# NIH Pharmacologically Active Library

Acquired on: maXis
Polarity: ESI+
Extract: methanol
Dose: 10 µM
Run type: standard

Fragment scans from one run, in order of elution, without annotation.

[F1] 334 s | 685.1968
m/z 238.163 <18> / 263.141 <16> / 281.930 <17> / 296.944 <16> / 298.037 <33> / 299.019 <17> / 354.094 <100> / 355.097 <32> / 355.253 <17> / 356.089 <32>.

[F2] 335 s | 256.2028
m/z 89.007 <31> / 156.085 <48> / 170.092 <56> / 171.105 <68> / 172.119 <32> / 180.905 <32> / 198.137 <34> / 211.129 <35> / 217.065 <35> / 256.205 <100>.

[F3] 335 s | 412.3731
m/z 105.069 <39> / 109.096 <35> / 127.072 <37> / 133.061 <89> / 200.077 <38> / 255.231 <69> / 277.115 <35> / 284.268 <40> / 312.291 <100> / 406.852 <38>.

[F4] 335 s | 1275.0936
m/z 298.023 <39> / 354.095 <100> / 356.092 <33> / 656.842 <45> / 748.629 <29> / 775.502 <32> / 804.445 <35> / 912.544 <30> / 943.982 <50> / 944.946 <30>.

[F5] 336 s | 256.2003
m/z 129.067 <58> / 130.032 <50> / 171.098 <53> / 192.031 <41> / 197.009 <58> / 212.198 <42> / 215.002 <48> / 234.943 <42> / 239.144 <48> / 256.202 <100>.

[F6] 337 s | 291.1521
m/z 143.158 <57> / 160.140 <39> / 182.101 <39> / 186.117 <52> / 192.114 <38> / 204.177 <38> / 211.043 <41> / 249.186 <100> / 250.190 <37> / 260.912 <37>.

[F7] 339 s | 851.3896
m/z 257.071 <30> / 302.939 <35> / 383.082 <31> / 423.152 <28> / 437.200 <100> / 438.195 <31> / 439.185 <33> / 441.723 <31> / 565.847 <29> / 807.971 <48>.

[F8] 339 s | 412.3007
m/z 100.005 <17> / 105.037 <16> / 105.069 <27> / 123.119 <19> / 133.065 <100> / 142.999 <15> / 151.078 <15> / 179.978 <16> / 283.262 <20> / 317.089 <14>.

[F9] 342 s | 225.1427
m/z 68.021 <39> / 101.947 <45> / 121.062 <49> / 123.118 <44> / 136.075 <44> / 136.928 <100> / 140.954 <42> / 179.058 <54> / 204.946 <51> / 210.113 <41>.

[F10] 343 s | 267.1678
m/z 98.962 <33> / 98.985 <100> / 165.036 <27> / 170.096 <24> / 176.145 <28> / 183.062 <22> / 194.070 <22> / 221.196 <25> / 222.111 <25> / 233.128 <24>.

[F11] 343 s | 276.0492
m/z 96.054 <24> / 98.978 <26> / 99.001 <36> / 108.086 <28> / 123.092 <25> / 154.018 <100> / 198.181 <24> / 203.910 <24> / 214.002 <23> / 230.027 <25>.

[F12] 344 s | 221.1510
m/z 95.048 <52> / 104.062 <64> / 111.080 <57> / 149.023 <56> / 152.014 <60> / 160.110 <57> / 179.996 <57> / 182.908 <53> / 192.098 <57> / 198.016 <100>.

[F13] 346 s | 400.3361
m/z 119.083 <75> / 136.126 <90> / 163.024 <84> / 183.978 <78> / 239.064 <75> / 254.152 <88> / 255.157 <86> / 283.261 <100> / 310.362 <94> / 329.113 <86>.

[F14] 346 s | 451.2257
m/z 109.037 <27> / 140.062 <17> / 249.180 <20> / 278.040 <21> / 372.040 <18> / 405.188 <18> / 448.306 <21> / 449.170 <17> / 449.326 <21> / 451.227 <100>.

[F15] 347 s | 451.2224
m/z 146.102 <13> / 149.023 <12> / 177.028 <11> / 218.901 <12> / 317.120 <13> / 341.001 <10> / 358.344 <10> / 367.188 <10> / 436.376 <10> / 451.229 <100>.

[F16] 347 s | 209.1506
m/z 103.059 <67> / 119.090 <52> / 123.083 <56> / 151.105 <77> / 152.085 <55> / 175.137 <53> / 179.105 <100> / 193.118 <95> / 194.131 <99> / 209.154 <55>.

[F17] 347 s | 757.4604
m/z 147.040 <16> / 166.093 <27> / 249.189 <21> / 274.778 <17> / 348.919 <23> / 389.277 <18> / 451.227 <17> / 468.815 <18> / 604.749 <16> / 757.469 <100>.

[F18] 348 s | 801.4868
m/z 229.927 <61> / 259.054 <63> / 277.868 <63> / 383.144 <59> / 386.815 <59> / 407.170 <100> / 478.823 <63> / 505.866 <63> / 615.664 <75> / 624.034 <72>.

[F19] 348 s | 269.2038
m/z 98.983 <100> / 99.000 <53> / 158.096 <99> / 159.013 <48> / 161.129 <39> / 184.108 <47> / 200.105 <42> / 211.147 <39> / 212.065 <34> / 269.201 <44>.

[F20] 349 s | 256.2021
m/z 129.067 <18> / 143.039 <17> / 146.958 <17> / 170.100 <17> / 171.105 <100> / 172.107 <27> / 182.085 <17> / 184.110 <37> / 231.051 <17> / 256.205 <77>.

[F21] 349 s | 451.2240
m/z 134.069 <45> / 158.976 <36> / 209.162 <33> / 228.165 <38> / 235.102 <38> / 257.908 <37> / 314.856 <32> / 336.966 <40> / 375.804 <37> / 451.228 <100>.

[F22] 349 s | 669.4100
m/z 98.036 <10> / 215.087 <8> / 331.169 <15> / 401.028 <10> / 407.183 <12> / 421.765 <9> / 435.213 <13> / 479.254 <10> / 644.127 <9> / 669.415 <100>.

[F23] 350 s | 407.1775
m/z 92.052 <60> / 95.077 <58> / 133.060 <100> / 172.934 <63> / 193.114 <57> / 219.137 <63> / 270.938 <66> / 311.299 <57> / 312.882 <62> / 333.079 <58>.

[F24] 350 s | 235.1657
m/z 105.082 <16> / 123.040 <14> / 134.063 <11> / 137.941 <11> / 162.907 <16> / 179.105 <100> / 180.109 <15> / 181.101 <12> / 191.146 <12> / 235.168 <74>.

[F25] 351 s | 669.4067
m/z 222.925 <37> / 271.174 <38> / 331.131 <44> / 360.846 <37> / 456.226 <41> / 598.237 <42> / 619.057 <39> / 622.310 <36> / 648.002 <36> / 669.399 <100>.

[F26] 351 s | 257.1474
m/z 134.069 <53> / 158.933 <44> / 159.096 <35> / 171.110 <100> / 172.104 <41> / 182.082 <44> / 184.083 <39> / 184.114 <44> / 189.020 <45> / 197.050 <37>.

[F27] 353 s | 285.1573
m/z 91.054 <13> / 95.049 <19> / 105.070 <8> / 117.070 <10> / 132.093 <9> / 147.116 <22> / 173.036 <100> / 174.041 <8> / 185.118 <10> / 229.096 <8>.

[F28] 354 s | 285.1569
m/z 94.066 <16> / 95.050 <32> / 147.116 <32> / 148.121 <15> / 170.132 <15> / 173.035 <100> / 184.113 <16> / 185.122 <27> / 189.935 <19> / 227.165 <16>.

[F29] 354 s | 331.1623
m/z 61.949 <28> / 65.902 <28> / 121.065 <49> / 121.097 <29> / 127.013 <46> / 134.949 <27> / 139.822 <31> / 219.043 <100> / 240.269 <79> / 241.270 <33>.

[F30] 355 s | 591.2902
m/z 235.123 <32> / 263.209 <38> / 305.194 <44> / 307.150 <35> / 353.140 <100> / 365.139 <33> / 365.854 <32> / 376.290 <42> / 421.814 <31> / 527.181 <32>.

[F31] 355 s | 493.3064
m/z 137.133 <62> / 182.978 <59> / 183.099 <61> / 201.106 <59> / 214.122 <53> / 243.114 <100> / 292.904 <53> / 297.991 <58> / 320.996 <53> / 378.874 <53>.

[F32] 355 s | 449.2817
m/z 183.072 <14> / 199.098 <14> / 229.043 <21> / 296.121 <14> / 335.211 <14> / 354.994 <14> / 377.200 <15> / 377.364 <15> / 378.173 <14> / 449.285 <100>.

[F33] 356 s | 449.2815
m/z 111.044 <39> / 170.093 <41> / 179.036 <34> / 242.158 <36> / 294.012 <44> / 303.160 <32> / 341.236 <34> / 402.236 <36> / 424.824 <39> / 449.287 <100>.

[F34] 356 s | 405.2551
m/z 105.065 <50> / 107.080 <46> / 133.065 <46> / 142.124 <42> / 155.040 <49> / 174.785 <45> / 242.012 <42> / 331.207 <44> / 403.323 <41> / 405.257 <100>.

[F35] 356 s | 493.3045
m/z 78.871 <56> / 143.091 <66> / 189.977 <52> / 220.937 <54> / 289.870 <53> / 300.884 <56> / 311.106 <54> / 339.052 <55> / 461.786 <60> / 493.311 <100>.

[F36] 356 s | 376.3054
m/z 102.089 <44> / 145.043 <39> / 147.098 <43> / 184.162 <42> / 202.107 <60> / 276.116 <39> / 311.291 <91> / 312.288 <73> / 324.220 <38> / 368.353 <100>.

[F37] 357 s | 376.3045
m/z 102.092 <69> / 103.108 <49> / 197.115 <49> / 269.940 <45> / 285.239 <58> / 296.694 <57> / 303.202 <51> / 311.301 <100> / 325.968 <50> / 368.342 <98>.

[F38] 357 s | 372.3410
m/z 59.971 <41> / 112.003 <48> / 142.160 <100> / 160.990 <41> / 181.096 <43> / 202.104 <43> / 202.187 <70> / 210.055 <46> / 215.879 <48> / 240.143 <40>.

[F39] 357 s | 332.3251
m/z 199.062 <21> / 230.157 <38> / 240.269 <26> / 258.151 <30> / 270.183 <46> / 271.192 <22> / 286.215 <69> / 287.218 <24> / 314.209 <100> / 315.215 <28>.

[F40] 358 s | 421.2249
m/z 146.982 <100> / 200.105 <40> / 202.095 <40> / 209.130 <44> / 239.052 <38> / 242.143 <39> / 277.121 <46> / 331.189 <39> / 340.313 <34> / 359.260 <44>.

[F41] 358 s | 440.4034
m/z 102.090 <25> / 123.115 <9> / 184.170 <5> / 283.262 <100> / 284.263 <30> / 300.288 <15> / 340.320 <99> / 341.323 <19> / 384.342 <5> / 440.408 <11>.

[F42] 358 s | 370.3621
m/z 46.013 <4> / 100.111 <30> / 101.115 <5> / 142.158 <100> / 143.163 <15> / 202.180 <22> / 370.366 <13>.

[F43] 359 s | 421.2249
m/z 123.116 <40> / 146.979 <41> / 162.131 <40> / 216.168 <40> / 226.065 <55> / 258.887 <43> / 275.171 <44> / 295.191 <44> / 321.144 <100> / 327.224 <41>.

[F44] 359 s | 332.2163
m/z 123.116 <30> / 230.150 <36> / 245.174 <28> / 270.184 <38> / 271.193 <23> / 272.204 <23> / 286.216 <97> / 287.217 <39> / 298.172 <22> / 314.210 <100>.

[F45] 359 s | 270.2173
m/z 108.898 <32> / 117.057 <33> / 129.061 <34> / 133.099 <56> / 153.113 <39> / 171.103 <100> / 184.115 <69> / 185.128 <41> / 193.890 <35> / 212.143 <33>.

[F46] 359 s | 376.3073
m/z 102.091 <83> / 123.118 <100> / 128.108 <27> / 145.066 <29> / 202.109 <30> / 311.294 <45> / 329.142 <29> / 368.351 <63> / 369.346 <60> / 370.360 <38>.

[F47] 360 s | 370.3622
m/z 100.111 <42> / 100.140 <5> / 142.131 <6> / 142.160 <100> / 143.162 <11> / 179.895 <8> / 202.178 <17> / 203.177 <6> / 204.188 <8> / 305.132 <6>.

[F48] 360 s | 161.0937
m/z 91.053 <47> / 103.053 <59> / 105.067 <63> / 117.067 <41> / 121.064 <52> / 127.054 <40> / 131.048 <94> / 132.057 <46> / 145.062 <100> / 146.069 <74>.

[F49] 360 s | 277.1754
m/z 99.044 <19> / 131.084 <23> / 159.082 <33> / 159.113 <22> / 179.106 <63> / 202.098 <18> / 217.156 <22> / 235.169 <100> / 263.128 <18> / 271.144 <18>.

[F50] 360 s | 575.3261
m/z 277.177 <22> / 299.162 <100> / 300.164 <22> / 301.167 <22> / 316.111 <17> / 317.168 <16> / 318.157 <25> / 333.130 <17> / 354.990 <16> / 573.345 <21>.

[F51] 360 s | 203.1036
m/z 105.068 <45> / 121.065 <43> / 131.051 <24> / 131.085 <22> / 133.101 <32> / 144.079 <32> / 145.064 <39> / 146.070 <100> / 150.084 <21> / 161.096 <83>.

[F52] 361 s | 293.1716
m/z 101.026 <20> / 111.045 <37> / 134.106 <19> / 148.084 <19> / 153.055 <65> / 177.092 <46> / 181.046 <45> / 195.101 <100> / 209.115 <45> / 219.094 <29>.

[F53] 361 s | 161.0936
m/z 105.070 <55> / 117.070 <99> / 121.065 <92> / 131.046 <100> / 131.149 <48> / 145.066 <85> / 146.070 <69> / 147.084 <50> / 155.058 <59> / 161.090 <72>.

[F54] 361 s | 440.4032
m/z 94.076 <19> / 135.129 <22> / 220.935 <18> / 229.966 <18> / 253.094 <19> / 283.260 <100> / 284.261 <26> / 300.290 <23> / 340.319 <42> / 341.318 <28>.

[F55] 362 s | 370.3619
m/z 100.109 <61> / 109.096 <36> / 115.961 <35> / 131.864 <44> / 141.072 <37> / 142.157 <100> / 284.143 <36> / 288.833 <36> / 315.156 <33> / 327.919 <50>.

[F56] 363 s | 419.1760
m/z 125.134 <43> / 137.845 <39> / 153.027 <39> / 157.984 <48> / 240.130 <45> / 248.841 <42> / 254.890 <52> / 313.882 <49> / 317.209 <54> / 419.181 <100>.

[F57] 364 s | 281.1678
m/z 44.946 <50> / 104.918 <42> / 138.105 <41> / 149.022 <100> / 174.895 <42> / 183.922 <42> / 197.115 <35> / 205.913 <39> / 240.164 <35> / 241.078 <44>.

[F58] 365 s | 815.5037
m/z 69.082 <15> / 355.899 <14> / 403.119 <19> / 404.387 <19> / 411.914 <15> / 441.308 <14> / 667.203 <14> / 701.709 <15> / 812.503 <16> / 815.505 <100>.

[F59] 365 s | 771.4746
m/z 169.043 <10> / 177.850 <10> / 200.094 <9> / 214.116 <9> / 219.178 <8> / 289.148 <10> / 432.368 <9> / 556.093 <9> / 576.850 <9> / 771.483 <100>.

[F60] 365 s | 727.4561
m/z 257.084 <11> / 262.119 <10> / 271.151 <12> / 287.138 <12> / 469.341 <14> / 474.330 <11> / 496.279 <11> / 634.253 <12> / 677.126 <11> / 727.459 <100>.

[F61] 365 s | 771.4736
m/z 101.024 <7> / 202.086 <6> / 479.236 <6> / 508.287 <6> / 523.271 <8> / 616.785 <7> / 661.958 <7> / 685.382 <7> / 686.384 <6> / 771.485 <100>.

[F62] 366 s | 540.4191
m/z 96.087 <11> / 102.090 <28> / 123.118 <36> / 128.106 <15> / 283.263 <68> / 284.262 <19> / 340.317 <100> / 341.321 <45> / 365.397 <13> / 366.334 <16>.

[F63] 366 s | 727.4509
m/z 246.110 <90> / 356.207 <80> / 367.936 <85> / 371.790 <92> / 453.381 <95> / 593.189 <77> / 601.308 <77> / 613.651 <100> / 633.090 <77> / 642.355 <82>.

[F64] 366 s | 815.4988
m/z 183.088 <73> / 247.167 <95> / 269.259 <100> / 336.131 <80> / 336.929 <82> / 357.131 <67> / 439.128 <67> / 541.216 <69> / 574.706 <80> / 789.851 <80>.

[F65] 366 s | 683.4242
m/z 151.176 <10> / 200.099 <9> / 217.120 <13> / 227.132 <10> / 317.021 <10> / 331.166 <10> / 336.133 <9> / 582.443 <10> / 597.375 <10> / 683.429 <100>.

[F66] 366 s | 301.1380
m/z 119.001 <55> / 121.016 <54> / 132.085 <60> / 154.070 <51> / 161.106 <60> / 171.104 <51> / 187.110 <100> / 194.899 <52> / 194.933 <56> / 264.111 <66>.

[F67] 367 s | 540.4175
m/z 95.086 <10> / 102.091 <20> / 123.114 <30> / 124.124 <15> / 152.828 <10> / 283.260 <82> / 284.265 <30> / 340.319 <100> / 341.318 <21> / 433.951 <10>.

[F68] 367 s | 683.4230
m/z 155.066 <100> / 199.095 <61> / 271.153 <86> / 288.151 <97> / 342.867 <56> / 594.654 <58> / 597.307 <82> / 597.356 <88> / 598.327 <65> / 599.327 <57>.

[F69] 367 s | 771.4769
m/z 179.004 <10> / 189.083 <10> / 219.167 <10> / 301.139 <10> / 386.893 <10> / 633.091 <11> / 635.386 <14> / 686.929 <11> / 765.898 <12> / 771.483 <100>.

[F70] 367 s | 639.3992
m/z 129.987 <8> / 272.148 <8> / 285.868 <8> / 301.141 <8> / 361.195 <8> / 427.680 <10> / 436.351 <9> / 492.815 <8> / 553.289 <12> / 639.407 <100>.

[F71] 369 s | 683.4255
m/z 183.098 <4> / 184.105 <3> / 199.102 <3> / 243.123 <4> / 245.094 <4> / 391.191 <5> / 405.154 <5> / 419.226 <4> / 597.297 <5> / 683.433 <100>.

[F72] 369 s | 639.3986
m/z 131.037 <6> / 155.071 <8> / 199.094 <7> / 200.098 <5> / 279.049 <6> / 301.134 <7> / 361.191 <17> / 553.304 <6> / 568.330 <5> / 639.407 <100>.

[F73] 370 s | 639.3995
m/z 127.036 <4> / 171.063 <4> / 199.096 <4> / 215.087 <4> / 274.118 <3> / 287.148 <4> / 391.192 <3> / 553.292 <8> / 554.299 <6> / 639.406 <100>.

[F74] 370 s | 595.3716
m/z 199.087 <5> / 215.086 <5> / 287.148 <3> / 317.104 <4> / 331.165 <3> / 386.376 <3> / 440.097 <4> / 509.271 <10> / 510.271 <4> / 595.380 <100>.

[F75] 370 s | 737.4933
m/z 107.966 <15> / 249.180 <15> / 362.815 <13> / 423.184 <16> / 459.185 <11> / 469.802 <20> / 598.339 <12> / 649.451 <13> / 702.384 <13> / 737.501 <100>.

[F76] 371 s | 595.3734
m/z 142.057 <8> / 155.064 <6> / 171.059 <6> / 199.095 <6> / 200.101 <6> / 259.107 <5> / 331.171 <5> / 509.267 <13> / 510.273 <6> / 595.381 <100>.

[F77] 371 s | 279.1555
m/z 92.965 <4> / 121.027 <17> / 134.021 <5> / 134.976 <4> / 143.976 <4> / 149.023 <100> / 150.023 <18>.

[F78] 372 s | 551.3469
m/z 127.028 <13> / 215.087 <21> / 301.146 <12> / 339.194 <8> / 415.915 <9> / 425.242 <7> / 465.238 <15> / 466.243 <10> / 531.379 <8> / 551.352 <100>.

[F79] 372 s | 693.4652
m/z 229.734 <10> / 288.982 <9> / 378.018 <9> / 389.445 <9> / 401.869 <9> / 419.197 <15> / 466.546 <9> / 496.101 <10> / 556.637 <10> / 693.473 <100>.

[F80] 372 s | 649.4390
m/z 135.004 <4> / 211.199 <4> / 297.053 <4> / 331.246 <5> / 373.292 <4> / 507.246 <4> / 556.200 <4> / 619.422 <5> / 647.415 <4> / 649.448 <100>.

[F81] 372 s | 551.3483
m/z 117.961 <4> / 170.090 <4> / 186.085 <4> / 188.066 <5> / 199.093 <10> / 215.083 <5> / 243.120 <5> / 465.244 <10> / 466.252 <4> / 551.356 <100>.

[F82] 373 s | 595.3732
m/z 139.072 <5> / 141.991 <5> / 171.057 <6> / 188.069 <5> / 215.090 <5> / 270.139 <5> / 272.154 <6> / 414.280 <6> / 546.958 <5> / 595.377 <100>.

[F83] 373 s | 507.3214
m/z 155.067 <18> / 171.064 <9> / 199.091 <13> / 233.733 <9> / 281.152 <8> / 382.182 <9> / 421.206 <14> / 422.226 <14> / 435.233 <10> / 507.325 <100>.

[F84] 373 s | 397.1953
m/z 105.070 <41> / 107.087 <100> / 119.085 <59> / 120.095 <35> / 133.069 <46> / 135.075 <65> / 143.082 <28> / 147.124 <28> / 161.093 <31> / 349.867 <26>.

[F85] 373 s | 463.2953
m/z 111.042 <37> / 134.092 <20> / 174.067 <23> / 185.111 <20> / 222.933 <21> / 322.863 <20> / 377.183 <41> / 378.204 <34> / 418.207 <21> / 463.298 <100>.

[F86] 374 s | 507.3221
m/z 112.047 <7> / 127.038 <11> / 142.060 <5> / 171.060 <13> / 231.123 <5> / 259.107 <6> / 261.133 <6> / 381.205 <8> / 421.222 <8> / 507.328 <100>.

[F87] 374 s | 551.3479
m/z 142.059 <8> / 199.092 <5> / 215.089 <8> / 259.114 <5> / 297.280 <8> / 358.799 <5> / 372.808 <5> / 490.579 <5> / 510.352 <5> / 551.352 <100>.

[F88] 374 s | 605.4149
m/z 314.859 <4> / 315.195 <4> / 334.267 <4> / 371.218 <4> / 384.055 <4> / 403.194 <4> / 437.246 <5> / 505.544 <4> / 575.770 <4> / 605.421 <100>.

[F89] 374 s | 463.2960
m/z 127.035 <8> / 171.057 <12> / 198.843 <9> / 199.095 <7> / 215.079 <8> / 317.184 <7> / 337.161 <10> / 339.154 <8> / 378.190 <10> / 463.301 <100>.

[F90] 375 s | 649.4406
m/z 132.104 <40> / 207.134 <41> / 260.966 <41> / 266.978 <43> / 421.270 <40> / 485.211 <51> / 601.297 <41> / 620.403 <45> / 646.486 <42> / 649.444 <100>.

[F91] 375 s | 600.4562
m/z 128.954 <84> / 149.028 <88> / 150.929 <100> / 307.140 <71> / 309.115 <72> / 315.183 <84> / 339.007 <86> / 364.762 <90> / 370.793 <90> / 461.704 <71>.

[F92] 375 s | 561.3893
m/z 187.120 <3> / 215.917 <3> / 283.229 <3> / 331.196 <5> / 347.174 <4> / 393.181 <3> / 393.219 <5> / 402.879 <4> / 559.483 <4> / 561.395 <100>.

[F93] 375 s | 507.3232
m/z 111.043 <10> / 142.062 <10> / 155.066 <10> / 171.060 <16> / 210.188 <10> / 224.094 <11> / 404.355 <10> / 421.205 <10> / 464.703 <10> / 507.327 <100>.

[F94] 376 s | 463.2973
m/z 95.083 <7> / 125.058 <6> / 134.101 <6> / 156.072 <10> / 179.039 <7> / 277.066 <7> / 337.167 <6> / 338.159 <10> / 413.738 <6> / 463.301 <100>.

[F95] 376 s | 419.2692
m/z 99.907 <12> / 112.051 <13> / 171.063 <12> / 216.939 <12> / 293.012 <15> / 293.136 <13> / 345.170 <13> / 358.962 <14> / 404.667 <13> / 419.275 <100>.

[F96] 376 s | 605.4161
m/z 105.030 <17> / 118.981 <18> / 277.138 <21> / 307.218 <18> / 315.193 <100> / 316.195 <17> / 317.223 <24> / 386.239 <23> / 449.305 <17> / 605.419 <37>.

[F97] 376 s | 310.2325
m/z 69.060 <53> / 105.073 <100> / 107.043 <77> / 122.012 <51> / 134.928 <50> / 144.981 <47> / 149.058 <83> / 196.071 <47> / 205.120 <48> / 253.075 <56>.

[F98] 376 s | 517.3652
m/z 102.934 <5> / 176.997 <4> / 201.007 <5> / 262.919 <6> / 319.920 <6> / 334.082 <5> / 383.783 <4> / 395.479 <6> / 433.130 <6> / 517.369 <100>.

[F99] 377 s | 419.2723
m/z 67.059 <18> / 163.009 <14> / 216.930 <15> / 296.896 <15> / 309.833 <16> / 332.077 <15> / 357.210 <14> / 377.179 <16> / 389.120 <15> / 419.277 <100>.

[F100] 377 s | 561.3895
m/z 156.061 <22> / 226.949 <22> / 280.892 <22> / 295.060 <24> / 334.872 <26> / 368.830 <26> / 417.984 <29> / 483.591 <27> / 526.377 <22> / 561.393 <100>.
